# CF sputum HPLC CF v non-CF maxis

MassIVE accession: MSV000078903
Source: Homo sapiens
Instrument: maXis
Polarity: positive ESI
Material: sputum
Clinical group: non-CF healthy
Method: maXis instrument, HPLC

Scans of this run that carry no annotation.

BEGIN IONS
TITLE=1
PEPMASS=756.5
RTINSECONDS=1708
56.6 9
69.7 9
139.1 6
147.0 13
157.0 7
165.0 7
165.3 8
184.1 100
185.1 6
226.9 6
269.1 6
361.3 14
415.2 6
462.2 7
500.3 5
551.5 8
573.5 12
574.5 4
613.6 5
697.5 10
698.5 9
756.5 9
END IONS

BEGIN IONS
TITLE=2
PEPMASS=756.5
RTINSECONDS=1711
147.0 12
159.0 15
184.1 100
226.9 10
239.2 8
288.9 5
337.3 8
361.3 6
362.3 6
362.9 10
397.1 8
478.3 10
482.1 7
523.0 7
552.5 8
570.5 7
573.5 13
574.5 6
613.5 7
694.5 8
697.5 17
756.5 18
END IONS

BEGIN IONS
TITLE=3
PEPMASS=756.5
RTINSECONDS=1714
138.1 8
142.2 9
147.0 23
156.8 8
159.0 12
183.5 9
184.1 100
197.1 8
203.1 7
226.9 8
289.9 8
307.2 7
361.3 6
415.9 7
531.8 7
573.5 9
613.6 16
697.5 9
698.5 8
756.5 5
END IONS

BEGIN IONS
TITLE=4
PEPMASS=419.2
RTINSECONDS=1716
99.0 9
159.0 6
164.1 6
199.1 6
219.1 10
222.1 7
237.0 7
259.2 7
270.0 7
321.1 6
334.2 6
341.3 6
397.2 8
417.3 5
419.2 100
END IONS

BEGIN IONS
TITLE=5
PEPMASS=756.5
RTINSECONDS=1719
68.2 7
97.1 7
138.1 6
146.9 8
147.0 15
149.0 7
184.1 100
185.1 6
226.9 7
361.3 4
362.3 7
365.1 7
392.3 6
438.2 6
551.5 7
573.5 9
574.5 6
575.5 6
611.5 8
697.5 12
698.5 9
756.5 10
END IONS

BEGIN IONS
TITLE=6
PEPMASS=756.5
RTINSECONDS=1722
77.6 7
91.0 5
135.1 7
147.0 12
184.1 100
185.1 5
203.2 6
207.1 5
227.0 6
260.9 6
340.1 7
393.3 5
412.2 6
441.2 6
496.3 5
504.3 5
517.3 6
520.5 6
573.5 10
697.5 11
756.6 27
END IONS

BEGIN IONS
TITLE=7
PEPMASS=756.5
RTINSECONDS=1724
47.9 8
119.1 8
125.0 7
147.0 23
159.0 7
165.0 7
184.1 100
225.2 7
227.0 5
361.3 12
362.3 5
440.9 7
441.2 6
520.5 6
551.5 4
566.9 7
573.5 15
574.5 9
697.5 20
698.4 6
698.5 5
756.5 6
END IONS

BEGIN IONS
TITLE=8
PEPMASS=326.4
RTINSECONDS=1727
69.4 3
119.4 4
143.1 3
149.0 4
149.1 3
157.2 4
184.2 5
185.0 4
186.2 46
186.3 3
187.2 13
188.2 6
197.2 3
243.0 4
243.5 3
248.2 3
259.1 4
326.4 100
END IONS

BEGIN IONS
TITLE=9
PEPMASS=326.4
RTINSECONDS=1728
184.2 5
185.2 3
186.2 45
187.2 5
220.9 2
326.1 2
326.4 100
END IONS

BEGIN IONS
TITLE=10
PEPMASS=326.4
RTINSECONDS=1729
45.7 3
82.8 2
107.1 2
119.3 2
138.3 2
158.0 2
184.2 8
186.2 55
187.2 6
269.1 3
326.4 100
END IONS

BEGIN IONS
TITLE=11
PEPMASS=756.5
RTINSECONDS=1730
82.5 8
125.0 6
147.0 23
159.0 6
175.1 8
184.1 100
185.1 14
186.1 8
257.5 8
264.3 7
266.0 7
289.3 10
327.3 8
330.3 8
341.2 8
345.2 8
363.3 8
391.3 7
437.2 6
441.2 8
486.1 8
492.5 8
551.5 9
553.5 8
573.5 19
574.5 14
614.6 9
668.4 7
697.5 15
698.5 5
754.5 9
756.5 12
END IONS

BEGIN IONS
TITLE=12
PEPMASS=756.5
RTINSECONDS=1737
79.0 9
99.0 7
131.1 8
147.0 19
159.0 7
165.0 7
184.1 100
207.0 7
226.9 14
344.3 7
358.3 8
361.3 5
362.3 8
389.3 8
437.2 7
551.5 12
573.5 21
574.5 6
605.9 7
654.7 7
697.5 7
698.5 21
756.5 18
END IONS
